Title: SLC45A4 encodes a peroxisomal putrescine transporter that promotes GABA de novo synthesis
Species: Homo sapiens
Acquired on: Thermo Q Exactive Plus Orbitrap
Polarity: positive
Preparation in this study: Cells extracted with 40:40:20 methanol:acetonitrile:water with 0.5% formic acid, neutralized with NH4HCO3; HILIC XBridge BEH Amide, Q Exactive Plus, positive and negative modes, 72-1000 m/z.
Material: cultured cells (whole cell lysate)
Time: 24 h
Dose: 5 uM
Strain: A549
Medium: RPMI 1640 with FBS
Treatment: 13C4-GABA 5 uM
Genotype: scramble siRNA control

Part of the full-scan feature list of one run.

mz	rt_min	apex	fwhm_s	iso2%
356.939	1.47	4.8e4	15	-
170.117	1.47	4.7e4	40	-
255.980	1.48	1.4e5	26	-
281.951	1.48	1.2e5	17	-
112.979	1.48	1.0e5	24	-
301.983	1.48	7.3e4	16	-
315.963	1.48	6.4e4	13	-
292.959	1.48	5.9e4	11	-
508.990	1.48	5.8e4	11	-
90.977	1.48	5.7e4	13	-
102.055	1.48	5.3e4	22	-
284.010	1.48	4.0e4	11	-
141.138	1.48	4.0e4	18	-
205.998	1.48	3.4e4	3	-
322.989	1.48	2.8e5	17	-
143.994	1.48	2.8e5	22	-
204.015	1.48	2.2e5	18	-
226.987	1.48	1.9e5	16	-
112.112	1.48	1.8e5	14	-
392.347	1.48	1.5e5	14	-
486.995	1.48	1.0e5	14	-
264.985	1.48	8.2e4	16	-
411.009	1.48	7.9e4	16	-
414.952	1.48	7.5e4	14	-
115.087	1.48	7.0e4	33	-
324.041	1.48	5.5e4	17	-
279.101	1.48	5.3e4	45	-
324.986	1.48	4.9e4	10	-
362.982	1.48	4.8e4	26	-
542.965	1.48	4.5e4	10	-
78.956	1.48	4.2e4	9	-
107.622	1.48	3.7e4	2	-
364.016	1.49	2.3e5	17	-
177.007	1.49	1.8e5	16	-
106.086	1.49	1.8e5	18	-
186.043	1.49	1.6e5	17	-
249.001	1.49	1.4e5	17	-
184.971	1.49	1.2e5	17	-
398.988	1.49	9.4e4	11	-
141.998	1.49	9.3e4	18	-
142.006	1.49	7.2e4	10	-
342.960	1.49	7.2e4	13	-
183.011	1.49	6.9e4	17	-
175.180	1.49	6.6e4	13	-
401.206	1.49	6.4e4	30	-
178.122	1.49	6.3e4	23	-
300.201	1.49	5.1e4	14	-
325.018	1.49	4.6e4	18	-
526.934	1.49	4.5e4	5	-
283.015	1.49	4.3e4	7	-
450.948	1.49	3.5e4	4	-
204.226	1.50	2.7e5	11	-
104.107	1.50	1.1e5	24	-
101.071	1.50	9.6e4	25	-
147.112	1.50	9.3e4	27	-
147.162	1.50	8.3e4	11	-
150.112	1.50	6.7e4	14	-
202.180	1.50	5.4e4	21	-
282.025	1.50	5.1e4	8	-
244.066	1.50	4.8e4	10	-
562.981	1.50	4.6e4	10	-
348.977	1.50	4.5e4	8	-
232.257	1.50	4.1e4	5	-
242.046	1.50	4.1e4	9	-
185.045	1.50	1.1e5	15	-
207.027	1.50	1.1e5	19	-
316.985	1.50	8.2e4	13	-
84.081	1.50	5.3e4	17	-
106.997	1.50	5.1e4	11	-
307.062	1.50	4.9e4	16	-
118.086	1.51	2.5e5	24	-
134.117	1.51	1.4e5	19	-
248.004	1.51	1.2e5	17	-
215.977	1.51	6.8e4	15	-
330.008	1.51	6.2e4	15	-
274.974	1.51	5.5e4	11	-
143.081	1.51	4.1e4	4	-
201.020	1.51	4.0e4	6	-
182.991	1.51	3.8e4	2	-
247.166	1.51	2.5e5	26	-
219.017	1.51	2.0e5	12	-
116.107	1.51	7.2e4	21	-
127.123	1.51	5.1e4	14	-
331.002	1.51	4.6e4	31	-
363.954	1.51	4.4e4	9	-
156.102	1.51	4.2e4	7	-
720.586	1.51	4.1e4	4	-
568.998	1.51	3.6e4	7	-
444.984	1.51	3.6e4	5	-
166.054	1.52	2.5e5	25	-
194.117	1.52	9.3e4	25	-
159.970	1.52	9.2e4	29	-
100.087	1.52	8.0e4	20	-
139.050	1.52	5.3e4	19	-
243.053	1.52	4.8e4	10	-
189.178	1.52	4.3e4	8	-
120.102	1.52	3.2e4	6	-
176.996	1.52	1.6e5	19	-
297.006	1.52	1.1e5	25	-
74.061	1.52	7.8e4	41	-
440.002	1.52	6.2e4	14	-
166.086	1.52	4.9e4	24	-
152.948	1.53	2.0e5	38	-
299.970	1.53	1.4e5	23	-
154.946	1.53	9.1e4	36	-
219.036	1.53	6.8e4	17	-
210.956	1.53	6.3e4	14	-
89.079	1.53	5.0e4	38	-
247.968	1.53	4.9e4	32	-
237.028	1.53	4.6e4	11	-
359.991	1.53	4.6e4	3	-
158.165	1.54	1.4e5	23	-
208.024	1.54	1.3e5	19	-
164.006	1.54	1.0e5	17	-
90.092	1.54	9.6e4	31	-
104.071	1.54	8.3e4	24	-
202.026	1.54	7.9e4	17	-
265.176	1.54	7.6e4	15	-
342.034	1.54	6.6e4	12	-
96.045	1.54	5.1e4	30	-
90.055	1.54	4.9e4	16	-
332.990	1.54	4.9e4	15	-
146.081	1.54	3.9e4	21	-
152.099	1.54	3.5e4	3	-
162.008	1.55	1.8e5	20	-
189.018	1.55	9.9e4	24	-
286.941	1.55	8.8e4	17	-
87.056	1.55	7.5e4	38	-
72.081	1.55	7.1e4	32	-
86.097	1.55	6.9e4	31	-
234.917	1.55	5.1e4	17	-
280.979	1.55	4.2e4	26	-
145.133	1.55	4.1e4	15	-
243.045	1.55	3.9e4	3	-
200.128	1.55	3.6e4	6	-
179.035	1.55	6.2e4	18	-
134.081	1.55	4.9e4	21	-
145.097	1.55	4.8e4	38	-
240.167	1.55	4.5e4	7	-
288.944	1.55	4.4e4	16	-
94.071	1.55	3.4e4	7	-
322.005	1.56	5.3e4	25	-
240.002	1.56	5.0e4	19	-
113.071	1.56	4.7e4	38	-
159.659	1.56	4.1e4	3	-
250.941	1.56	7.1e4	20	-
259.153	1.56	3.9e4	2	-
142.035	1.57	1.6e5	25	-
202.056	1.57	1.6e5	21	-
378.959	1.57	1.2e5	24	-
178.035	1.57	3.3e4	4	-
180.138	1.57	3.6e4	8	-
215.223	1.58	8.2e4	19	-
132.065	1.58	4.4e4	19	-
202.632	1.58	3.6e4	5	-
730.536	1.58	3.5e4	3	-
196.004	1.58	3.1e4	3	-
136.062	1.59	7.8e4	41	-
125.071	1.59	6.2e4	29	-
384.976	1.59	4.5e4	12	-
763.598	1.59	3.1e4	3	-
125.025	1.59	5.3e4	20	-
116.071	1.60	5.7e4	30	-
140.986	1.60	3.9e4	7	-
243.045	1.60	3.5e4	2	-
343.009	1.60	3.2e4	5	-
143.081	1.60	3.1e4	1	-
354.962	1.61	6.0e4	13	-
235.912	1.61	1.2e5	28	-
286.948	1.61	4.8e4	35	-
360.978	1.61	4.2e4	9	-
172.028	1.61	3.7e4	10	-
175.985	1.62	3.7e4	23	-
283.014	1.62	3.3e4	3	-
182.991	1.62	4.8e4	16	-
138.968	1.62	3.9e4	19	-
129.649	1.62	3.5e4	2	-
720.586	1.62	3.4e4	3	-
145.985	1.63	5.9e4	36	-
204.945	1.63	4.8e4	37	-
337.983	1.63	4.7e4	24	-
278.131	1.64	3.5e4	3	-
78.956	1.64	3.1e4	4	-
252.939	1.65	5.7e4	23	-
120.987	1.65	9.2e4	15	-
237.911	1.67	3.2e4	8	-
149.013	1.67	2.2e5	32	-
296.956	1.67	6.8e4	25	-
89.108	1.67	6.0e4	33	-
239.944	1.67	4.1e4	24	-
243.178	1.67	4.0e4	33	-
196.154	1.68	1.8e5	32	-
214.987	1.68	8.2e4	16	-
220.970	1.68	7.7e4	18	-
87.092	1.68	7.3e4	37	-
248.169	1.68	3.7e4	7	-
179.994	1.68	8.0e4	20	-
103.955	1.69	4.2e4	33	-
302.195	1.69	3.3e4	6	-
233.914	1.69	1.5e5	25	-
